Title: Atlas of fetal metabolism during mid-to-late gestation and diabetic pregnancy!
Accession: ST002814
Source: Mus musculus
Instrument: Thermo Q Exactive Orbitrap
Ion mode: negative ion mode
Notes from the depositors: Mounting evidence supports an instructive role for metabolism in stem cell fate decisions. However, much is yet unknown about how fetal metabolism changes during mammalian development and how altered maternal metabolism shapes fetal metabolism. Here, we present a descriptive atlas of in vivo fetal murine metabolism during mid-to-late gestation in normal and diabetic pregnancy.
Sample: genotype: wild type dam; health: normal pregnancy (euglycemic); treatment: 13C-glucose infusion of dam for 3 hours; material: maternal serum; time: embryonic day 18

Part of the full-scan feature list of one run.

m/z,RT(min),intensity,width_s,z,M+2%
222.055,6.83,1.1e5,36,-,-
273.100,6.83,1.1e5,18,-,-
291.076,6.83,1.1e5,15,-,-
133.059,6.83,1.1e5,12,-,-
364.033,6.83,1.0e5,12,-,-
194.009,6.83,1.0e5,15,-,-
306.012,6.83,9.4e4,27,-,-
365.035,6.83,7.8e4,18,-,-
190.050,6.83,7.7e4,18,-,-
176.825,6.83,7.6e4,37,-,-
282.032,6.83,7.1e4,12,-,-
120.011,6.83,6.6e4,18,-,-
174.039,6.83,6.4e4,21,-,-
361.006,6.83,6.1e4,12,-,-
100.969,6.83,6.0e4,18,-,-
294.096,6.83,6.0e4,15,-,-
650.135,6.83,5.9e4,12,-,-
169.833,6.83,4.6e4,27,-,-
168.835,6.88,5.5e5,42,-,-
92.926,6.88,5.3e5,30,-,-
172.828,6.88,4.7e5,40,1,37
94.923,6.88,4.4e5,30,-,-
344.073,6.88,4.2e5,12,-,-
351.056,6.88,4.0e5,18,-,-
158.032,6.88,4.0e5,15,-,-
96.957,6.88,3.6e5,18,-,-
97.003,6.88,3.1e5,15,-,-
319.005,6.88,3.0e5,18,1,63
96.993,6.88,2.9e5,18,-,-
157.088,6.88,2.6e5,15,-,-
154.026,6.88,2.4e5,12,-,-
157.029,6.88,2.2e5,12,-,-
72.942,6.88,2.1e5,18,-,-
326.063,6.88,1.9e5,15,-,-
157.042,6.88,1.9e5,12,-,-
218.939,6.88,1.9e5,21,-,-
96.971,6.88,1.9e5,18,-,-
118.035,6.88,1.8e5,18,-,-
176.008,6.88,1.8e5,12,-,-
233.077,6.88,1.6e5,24,-,-
140.008,6.88,1.5e5,18,-,-
277.050,6.88,1.5e5,21,-,-
118.083,6.88,1.5e5,12,-,-
220.936,6.88,1.4e5,21,-,-
72.008,6.88,1.4e5,21,-,-
98.954,6.88,1.3e5,21,-,-
348.086,6.88,1.3e5,18,-,-
152.882,6.88,1.3e5,27,-,-
189.087,6.88,1.2e5,18,-,-
338.061,6.88,1.2e5,18,-,-
289.049,6.88,1.2e5,12,-,-
353.053,6.88,1.2e5,18,-,-
96.920,6.88,1.2e5,27,-,-
98.991,6.88,1.1e5,15,-,-
96.956,6.88,1.1e5,24,-,-
150.885,6.88,1.1e5,27,-,-
444.165,6.88,9.5e4,15,-,-
288.991,6.88,8.5e4,21,-,-
108.900,6.88,8.3e4,24,-,-
305.044,6.88,8.1e4,43,-,-
96.963,6.88,8.0e4,21,-,-
157.061,6.88,8.0e4,12,-,-
229.947,6.88,6.0e4,12,-,-
189.075,6.88,5.7e4,24,-,-
216.086,6.88,5.7e4,25,-,-
206.048,6.88,5.6e4,18,-,-
154.879,6.88,4.7e4,15,-,-
275.053,6.93,4.0e5,24,-,-
195.081,6.93,3.6e5,15,-,-
299.023,6.93,3.5e5,15,-,-
96.979,6.93,2.8e5,24,-,-
209.029,6.93,2.1e5,21,-,-
157.056,6.93,1.8e5,18,-,-
214.989,6.93,1.7e5,12,-,-
325.025,6.93,1.6e5,15,-,-
185.011,6.93,1.5e5,18,-,-
306.099,6.93,1.5e5,15,-,-
161.007,6.93,1.2e5,36,-,-
134.863,6.93,1.1e5,40,-,-
221.007,6.93,1.1e5,27,-,-
223.087,6.93,1.1e5,30,-,-
226.995,6.93,1.1e5,34,-,-
312.119,6.93,8.0e4,18,-,-
211.972,6.93,7.9e4,18,-,-
136.861,6.93,7.2e4,37,-,-
102.018,6.93,7.2e4,63,-,-
373.075,6.93,6.8e4,15,-,-
328.079,6.93,6.2e4,15,-,-
218.076,6.93,5.5e4,27,-,-
261.991,6.98,5.3e5,18,-,-
133.050,6.98,3.4e5,24,-,-
263.998,6.98,3.1e5,21,-,-
265.996,6.98,3.0e5,18,-,-
195.057,6.98,2.7e5,18,-,-
274.976,6.98,2.7e5,12,-,-
276.974,6.98,2.5e5,9,-,-
96.958,6.98,2.5e5,27,-,-
96.972,6.98,1.9e5,15,-,-
304.133,6.98,1.9e5,39,-,-
215.017,6.98,1.7e5,18,-,-
195.068,6.98,1.7e5,15,-,-
72.992,6.98,1.7e5,30,-,-
196.063,6.98,1.7e5,30,-,-
322.093,6.98,1.6e5,9,-,-
215.052,6.98,1.3e5,18,-,-
117.018,6.98,1.3e5,66,-,-
110.897,6.98,1.1e5,21,-,-
292.103,6.98,9.8e4,18,-,-
304.015,6.98,9.7e4,27,-,-
145.013,7.04,5.0e5,33,-,-
403.052,7.04,4.9e5,15,-,-
391.108,7.04,4.3e5,12,-,-
376.116,7.04,2.7e5,18,-,-
400.096,7.04,2.5e5,12,-,-
132.866,7.04,2.0e5,40,-,-
401.099,7.04,1.9e5,12,-,-
378.123,7.04,1.8e5,15,-,-
115.002,7.04,1.7e5,49,-,-
398.096,7.04,1.4e5,12,-,-
253.008,7.04,1.3e5,12,-,-
96.980,7.04,1.1e5,15,-,-
196.044,7.04,1.1e5,15,-,-
146.865,7.04,8.6e4,24,-,-
261.028,7.04,7.8e4,12,-,-
159.065,7.04,6.8e4,39,-,-
203.074,7.04,5.5e4,12,-,-
298.122,7.04,4.9e4,15,-,-
195.077,7.09,5.4e5,18,1,13
381.133,7.09,4.5e5,18,1,-
195.122,7.09,4.2e5,21,1,-
388.123,7.09,3.6e5,15,-,-
292.071,7.09,2.1e5,15,-,-
377.119,7.09,1.9e5,15,-,-
392.128,7.09,1.7e5,15,-,-
215.045,7.09,1.7e5,30,-,-
195.031,7.09,1.6e5,9,-,-
215.012,7.09,1.6e5,30,-,-
369.083,7.09,1.2e5,12,-,-
269.053,7.09,1.1e5,12,-,-
89.041,7.09,1.1e5,12,-,-
223.037,7.09,9.9e4,30,-,-
212.019,7.09,8.7e4,12,-,-
324.060,7.09,7.6e4,12,-,-
395.138,7.09,7.5e4,18,-,-
380.129,7.09,6.0e4,12,-,-
295.006,7.09,5.8e4,12,-,-
215.115,7.14,4.1e5,39,1,32
353.088,7.14,3.9e5,18,1,-
221.085,7.14,3.0e5,30,-,-
221.139,7.14,2.4e5,33,-,-
359.108,7.14,2.2e5,18,-,-
190.533,7.14,1.8e5,18,-,-
217.061,7.14,1.8e5,27,-,-
293.009,7.14,1.6e5,25,-,-
280.063,7.14,1.2e5,15,-,-
170.056,7.14,1.1e5,24,-,-
216.067,7.14,1.1e5,24,-,-
221.066,7.14,1.0e5,33,-,-
316.113,7.14,9.8e4,12,-,-
223.083,7.14,9.5e4,27,-,-
318.040,7.14,9.3e4,18,-,-
345.102,7.14,8.0e4,15,-,-
183.029,7.14,7.3e4,88,-,-
142.049,7.14,7.0e4,64,-,-
167.056,7.14,5.9e4,39,-,-
91.029,7.19,5.0e5,15,-,-
215.042,7.19,4.7e5,33,-,-
282.064,7.19,4.4e5,21,1,-
215.040,7.19,3.8e5,33,-,-
221.015,7.19,3.7e5,36,-,-
181.964,7.19,3.7e5,15,-,-
221.063,7.19,3.3e5,30,-,-
221.061,7.19,2.7e5,36,-,-
318.094,7.19,2.1e5,21,-,-
194.979,7.19,2.0e5,30,-,-
103.997,7.19,1.9e5,66,-,-
215.017,7.19,1.9e5,12,-,-
225.053,7.19,1.7e5,33,-,-
215.076,7.19,1.7e5,30,-,-
275.045,7.19,1.4e5,64,-,-
223.012,7.19,1.2e5,30,-,-
221.098,7.19,1.1e5,22,-,-
171.005,7.19,1.1e5,18,-,-
352.092,7.19,1.0e5,15,-,-
221.037,7.19,9.4e4,18,-,-
223.138,7.19,7.5e4,30,-,-
299.030,7.19,6.8e4,12,-,-
233.042,7.19,5.5e4,27,-,-
282.050,7.24,4.3e5,15,-,-
288.084,7.24,2.4e5,21,-,-
217.018,7.24,1.7e5,25,-,-
316.133,7.24,1.1e5,18,-,-
343.090,7.24,8.9e4,12,-,-
288.996,7.24,6.6e4,36,-,-
88.017,7.24,6.6e4,12,-,-
221.090,7.29,3.4e5,15,-,-
334.124,7.29,2.6e5,30,-,-
310.113,7.29,2.5e5,18,-,-
279.076,7.29,2.1e5,18,-,-
277.057,7.29,2.1e5,18,-,-
